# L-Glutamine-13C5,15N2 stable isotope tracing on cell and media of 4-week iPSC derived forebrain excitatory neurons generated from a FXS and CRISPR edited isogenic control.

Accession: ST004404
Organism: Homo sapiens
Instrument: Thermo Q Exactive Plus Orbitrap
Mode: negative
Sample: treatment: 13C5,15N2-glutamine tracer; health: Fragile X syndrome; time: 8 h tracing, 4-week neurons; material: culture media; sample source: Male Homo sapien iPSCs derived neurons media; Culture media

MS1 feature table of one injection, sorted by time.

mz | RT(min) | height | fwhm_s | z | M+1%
153.066 | 3.48 | 1.2e5 | 33 | - | -
117.055 | 3.51 | 2.7e5 | 33 | - | -
93.045 | 3.51 | 2.6e5 | 32 | - | -
117.020 | 3.56 | 3.3e5 | 6 | - | -
106.036 | 3.56 | 1.6e5 | 6 | - | -
137.035 | 3.58 | 1.0e6 | 42 | 1 | 9
203.002 | 3.61 | 2.7e5 | 12 | - | -
133.991 | 3.65 | 4.1e5 | 17 | - | -
134.046 | 3.68 | 2.3e5 | 12 | - | -
152.001 | 3.68 | 1.3e5 | 16 | - | -
116.927 | 3.70 | 2.0e5 | 100 | - | -
119.070 | 3.70 | 1.3e5 | 17 | - | -
85.028 | 3.73 | 5.7e5 | 30 | - | -
76.987 | 3.73 | 3.3e5 | 6 | - | -
191.082 | 3.73 | 2.8e5 | 29 | - | -
100.998 | 3.73 | 2.6e5 | 7 | - | -
155.071 | 3.73 | 2.0e5 | 14 | - | -
168.077 | 3.73 | 1.2e5 | 32 | - | -
92.013 | 3.73 | 1.2e5 | 27 | - | -
265.050 | 3.75 | 2.9e5 | 35 | - | -
117.020 | 3.77 | 2.3e5 | 9 | - | -
154.014 | 3.77 | 1.7e5 | 12 | - | -
138.055 | 3.77 | 1.4e5 | 19 | - | -
166.050 | 3.80 | 3.7e5 | 17 | - | -
100.984 | 3.80 | 1.2e5 | 124 | - | -
136.990 | 3.87 | 3.1e5 | 17 | - | -
154.946 | 3.89 | 1.4e5 | 58 | - | -
162.022 | 3.92 | 6.6e5 | 25 | 1 | 16
119.048 | 3.92 | 1.5e5 | 35 | - | -
243.100 | 3.92 | 2.3e5 | 24 | - | -
117.020 | 3.94 | 3.7e5 | 7 | - | -
144.019 | 3.94 | 1.6e5 | 29 | - | -
84.044 | 3.94 | 1.6e5 | 70 | - | -
119.035 | 3.94 | 1.3e5 | 19 | - | -
126.019 | 3.94 | 1.3e5 | 35 | - | -
160.070 | 3.94 | 1.3e5 | 72 | - | -
84.019 | 3.97 | 2.1e5 | 13 | - | -
152.082 | 3.97 | 1.6e5 | 32 | - | -
190.062 | 4.04 | 1.4e5 | 56 | - | -
115.039 | 4.06 | 4.6e5 | 37 | - | -
117.020 | 4.06 | 2.9e5 | 6 | - | -
103.039 | 4.13 | 1.9e5 | 33 | - | -
132.011 | 4.21 | 3.3e5 | 23 | - | -
135.970 | 4.21 | 1.4e5 | 160 | - | -
117.020 | 4.25 | 3.4e5 | 6 | - | -
262.068 | 4.28 | 2.3e5 | 32 | - | -
249.055 | 4.30 | 3.7e5 | 23 | - | -
218.113 | 4.33 | 2.2e5 | 7 | - | -
149.071 | 4.37 | 1.2e5 | 9 | - | -
322.078 | 4.38 | 3.9e5 | 34 | - | -
259.120 | 4.38 | 3.3e5 | 32 | 1 | 13
88.039 | 4.40 | 7.1e5 | 37 | - | -
110.957 | 4.40 | 6.6e5 | 13 | - | -
240.085 | 4.40 | 6.3e5 | 30 | - | -
459.197 | 4.40 | 4.4e5 | 21 | 1 | 20
221.006 | 4.40 | 1.6e5 | 16 | - | -
400.055 | 4.40 | 1.5e5 | 25 | 1 | 10
281.099 | 4.42 | 3.5e5 | 26 | - | -
392.069 | 4.42 | 1.9e5 | 38 | - | -
219.101 | 4.42 | 1.8e5 | 30 | - | -
445.200 | 4.42 | 1.6e5 | 20 | - | -
146.081 | 4.45 | 5.6e5 | 32 | - | -
91.039 | 4.45 | 1.3e5 | 133 | - | -
114.019 | 4.47 | 8.1e5 | 52 | - | -
80.964 | 4.47 | 5.0e5 | 200 | - | -
96.008 | 4.47 | 4.8e5 | 53 | - | -
307.113 | 4.47 | 3.7e5 | 40 | - | -
76.987 | 4.47 | 3.2e5 | 23 | - | -
115.050 | 4.47 | 2.5e5 | 39 | - | -
106.036 | 4.47 | 1.8e5 | 11 | - | -
168.041 | 4.47 | 1.5e5 | 17 | - | -
182.057 | 4.47 | 1.3e5 | 13 | - | -
111.019 | 4.49 | 8.8e5 | 21 | - | -
125.035 | 4.49 | 8.4e5 | 36 | - | -
164.046 | 4.49 | 6.6e5 | 21 | - | -
135.030 | 4.49 | 6.3e5 | 21 | - | -
117.020 | 4.49 | 5.6e5 | 7 | - | -
160.062 | 4.49 | 5.2e5 | 21 | - | -
193.072 | 4.49 | 4.5e5 | 66 | - | -
204.089 | 4.49 | 4.5e5 | 23 | - | -
151.050 | 4.49 | 4.2e5 | 21 | - | -
140.046 | 4.49 | 4.1e5 | 23 | - | -
104.024 | 4.49 | 4.0e5 | 20 | - | -
115.014 | 4.49 | 4.0e5 | 21 | - | -
177.041 | 4.49 | 3.7e5 | 23 | - | -
239.105 | 4.49 | 3.6e5 | 23 | - | -
127.050 | 4.49 | 3.6e5 | 67 | - | -
232.084 | 4.49 | 2.5e5 | 21 | - | -
126.030 | 4.49 | 2.2e5 | 23 | - | -
174.041 | 4.49 | 2.1e5 | 21 | - | -
151.070 | 4.49 | 2.1e5 | 21 | - | -
119.035 | 4.49 | 1.9e5 | 21 | - | -
84.950 | 4.49 | 1.9e5 | 13 | - | -
186.042 | 4.49 | 1.8e5 | 20 | - | -
141.030 | 4.49 | 1.8e5 | 23 | - | -
206.068 | 4.49 | 1.8e5 | 10 | - | -
121.003 | 4.49 | 1.8e5 | 21 | - | -
194.056 | 4.49 | 1.7e5 | 11 | - | -
264.101 | 4.49 | 1.7e5 | 14 | - | -
96.044 | 4.49 | 1.7e5 | 60 | - | -
164.057 | 4.49 | 1.6e5 | 21 | - | -
164.065 | 4.49 | 1.6e5 | 21 | - | -
216.052 | 4.49 | 1.5e5 | 20 | - | -
139.014 | 4.49 | 1.5e5 | 17 | - | -
204.052 | 4.49 | 1.5e5 | 10 | - | -
239.069 | 4.49 | 1.4e5 | 10 | - | -
107.060 | 4.49 | 1.4e5 | 30 | - | -
246.100 | 4.49 | 1.3e5 | 30 | - | -
273.111 | 4.49 | 1.3e5 | 11 | - | -
201.041 | 4.49 | 1.3e5 | 11 | - | -
163.051 | 4.49 | 1.2e5 | 19 | - | -
228.126 | 4.49 | 1.2e5 | 27 | - | -
170.046 | 4.52 | 2.9e5 | 20 | - | -
106.048 | 4.52 | 2.4e5 | 21 | - | -
149.082 | 4.52 | 2.1e5 | 23 | - | -
174.030 | 4.52 | 1.2e5 | 10 | - | -
171.031 | 4.52 | 1.2e5 | 17 | - | -
185.154 | 4.52 | 1.2e5 | 29 | - | -
241.084 | 4.52 | 3.1e5 | 14 | - | -
257.116 | 4.52 | 2.0e5 | 23 | - | -
119.024 | 4.54 | 8.9e5 | 21 | - | -
174.078 | 4.54 | 5.9e5 | 21 | - | -
230.105 | 4.54 | 4.0e5 | 14 | - | -
219.088 | 4.54 | 3.6e5 | 39 | - | -
255.100 | 4.54 | 3.5e5 | 11 | 1 | 6
243.100 | 4.54 | 3.4e5 | 21 | - | -
122.071 | 4.54 | 3.3e5 | 21 | - | -
226.073 | 4.54 | 3.1e5 | 14 | - | -
223.074 | 4.54 | 2.8e5 | 14 | - | -
154.061 | 4.54 | 2.7e5 | 21 | - | -
224.094 | 4.54 | 2.7e5 | 21 | 1 | 5
149.035 | 4.54 | 2.6e5 | 21 | - | -
252.101 | 4.54 | 2.4e5 | 21 | - | -
146.046 | 4.54 | 2.4e5 | 21 | - | -
108.032 | 4.54 | 2.2e5 | 19 | - | -
244.084 | 4.54 | 2.2e5 | 14 | - | -
160.070 | 4.54 | 2.1e5 | 24 | - | -
269.116 | 4.54 | 2.1e5 | 14 | 1 | 7
189.089 | 4.54 | 2.1e5 | 20 | - | -
230.068 | 4.54 | 2.0e5 | 14 | - | -
109.051 | 4.54 | 2.0e5 | 16 | - | -
207.088 | 4.54 | 2.0e5 | 21 | - | -
267.100 | 4.54 | 1.9e5 | 14 | 1 | 7
282.111 | 4.54 | 1.9e5 | 14 | - | -
131.060 | 4.54 | 1.8e5 | 20 | - | -
222.078 | 4.54 | 1.7e5 | 11 | - | -
187.081 | 4.54 | 1.7e5 | 20 | - | -
192.088 | 4.54 | 1.6e5 | 17 | - | -
180.041 | 4.54 | 1.6e5 | 50 | - | -
129.045 | 4.54 | 1.6e5 | 7 | - | -
186.067 | 4.54 | 1.6e5 | 21 | - | -
234.100 | 4.54 | 1.6e5 | 12 | - | -
170.072 | 4.54 | 1.5e5 | 21 | - | -
188.082 | 4.54 | 1.5e5 | 20 | - | -
179.093 | 4.54 | 1.5e5 | 19 | - | -
190.037 | 4.54 | 1.4e5 | 20 | - | -
231.100 | 4.54 | 1.4e5 | 15 | - | -
215.105 | 4.54 | 1.4e5 | 9 | - | -
215.057 | 4.54 | 1.4e5 | 11 | - | -
139.061 | 4.54 | 1.3e5 | 11 | - | -
227.093 | 4.54 | 1.2e5 | 9 | - | -
178.081 | 4.54 | 1.2e5 | 11 | - | -
216.088 | 4.57 | 8.6e5 | 34 | - | -
117.020 | 4.57 | 5.7e5 | 6 | - | -
123.019 | 4.57 | 5.3e5 | 23 | - | -
162.078 | 4.57 | 5.2e5 | 21 | - | -
135.067 | 4.57 | 5.2e5 | 23 | - | -
138.030 | 4.57 | 4.8e5 | 21 | - | -
146.054 | 4.57 | 4.6e5 | 21 | - | -
113.034 | 4.57 | 4.5e5 | 66 | - | -
137.046 | 4.57 | 3.5e5 | 17 | - | -
98.035 | 4.57 | 3.3e5 | 21 | - | -
135.019 | 4.57 | 3.1e5 | 21 | - | -
94.040 | 4.57 | 2.7e5 | 23 | - | -
97.003 | 4.57 | 2.5e5 | 21 | - | -
100.003 | 4.57 | 2.3e5 | 23 | - | -
84.019 | 4.57 | 2.2e5 | 16 | - | -
153.030 | 4.57 | 2.1e5 | 21 | - | -
123.066 | 4.57 | 2.0e5 | 21 | - | -
178.073 | 4.57 | 1.8e5 | 21 | - | -
195.067 | 4.57 | 1.8e5 | 30 | - | -
126.019 | 4.57 | 1.7e5 | 50 | - | -
167.057 | 4.57 | 1.7e5 | 23 | - | -
199.081 | 4.57 | 1.5e5 | 17 | - | -
168.077 | 4.57 | 1.4e5 | 21 | - | -
123.038 | 4.57 | 1.4e5 | 20 | - | -
226.084 | 4.57 | 1.3e5 | 11 | - | -
175.098 | 4.57 | 1.2e5 | 14 | - | -
121.029 | 4.59 | 6.8e5 | 33 | - | -
130.050 | 4.59 | 2.0e5 | 36 | - | -
181.050 | 4.61 | 6.2e5 | 20 | - | -
99.055 | 4.61 | 1.2e5 | 36 | - | -
117.020 | 4.64 | 5.3e5 | 10 | - | -
237.089 | 4.64 | 4.5e5 | 14 | - | -
229.084 | 4.64 | 3.3e5 | 13 | - | -
106.043 | 4.64 | 2.0e5 | 6 | - | -
129.045 | 4.64 | 1.4e5 | 10 | - | -
240.100 | 4.64 | 1.3e5 | 21 | - | -
163.070 | 4.64 | 1.2e5 | 24 | - | -
343.073 | 4.66 | 7.0e5 | 26 | - | -
